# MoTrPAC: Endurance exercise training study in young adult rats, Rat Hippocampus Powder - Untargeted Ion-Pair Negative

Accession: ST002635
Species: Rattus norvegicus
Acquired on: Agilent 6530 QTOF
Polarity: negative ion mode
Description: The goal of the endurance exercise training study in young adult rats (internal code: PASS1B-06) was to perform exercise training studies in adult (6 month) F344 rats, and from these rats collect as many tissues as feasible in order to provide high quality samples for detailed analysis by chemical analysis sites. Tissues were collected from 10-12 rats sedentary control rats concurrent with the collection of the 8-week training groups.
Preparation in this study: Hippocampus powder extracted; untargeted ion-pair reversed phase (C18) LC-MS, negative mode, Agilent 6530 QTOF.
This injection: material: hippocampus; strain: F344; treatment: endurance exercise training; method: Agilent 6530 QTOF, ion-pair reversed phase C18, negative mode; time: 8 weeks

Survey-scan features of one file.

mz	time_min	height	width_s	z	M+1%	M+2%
649.050	1.03	1.0e4	9	-	-	-
741.013	1.05	1.1e4	8	-	-	-
772.963	1.05	8.3e3	9	-	-	-
397.005	1.05	5.8e3	6	-	-	-
667.024	1.05	5.7e3	8	-	-	-
494.989	1.06	1.1e4	6	1	26	-
381.030	1.06	6.0e3	6	-	-	-
1076.933	1.10	8.2e3	6	1	31	-
1006.898	1.11	4.9e4	5	1	29	-
958.974	1.11	4.4e4	6	1	28	-
1074.930	1.11	3.4e4	5	-	-	-
780.982	1.11	3.3e4	6	1	20	13
1138.963	1.11	2.2e4	9	-	-	-
942.999	1.11	2.2e4	6	-	-	-
779.986	1.11	2.1e4	6	-	-	-
1022.873	1.11	1.9e4	5	-	-	-
1171.912	1.11	1.8e4	9	-	-	-
877.969	1.11	1.8e4	6	-	-	-
1155.940	1.11	1.6e4	5	-	-	-
421.000	1.11	1.3e4	6	-	-	-
765.007	1.11	1.2e4	6	1	22	-
1140.963	1.11	1.2e4	6	-	-	-
896.939	1.11	1.1e4	5	1	23	-
585.016	1.11	1.1e4	6	-	-	-
715.951	1.11	1.1e4	5	-	-	-
1091.910	1.11	1.0e4	5	-	-	-
861.994	1.11	9.8e3	6	-	-	-
879.968	1.11	9.7e3	6	-	-	-
764.011	1.11	8.9e3	6	-	-	-
1173.917	1.11	8.8e3	7	-	-	-
1122.915	1.11	8.6e3	7	1	69	-
1081.918	1.11	8.6e3	4	-	-	-
1032.925	1.11	8.3e3	4	-	-	-
1040.910	1.11	7.8e3	6	1	56	-
1059.958	1.11	7.2e3	6	-	-	-
731.926	1.11	6.9e3	5	-	-	-
1113.935	1.11	6.7e3	5	-	-	-
928.891	1.11	5.8e3	6	-	-	-
337.996	1.11	5.8e3	6	-	-	-
1180.906	1.11	5.7e3	4	-	-	-
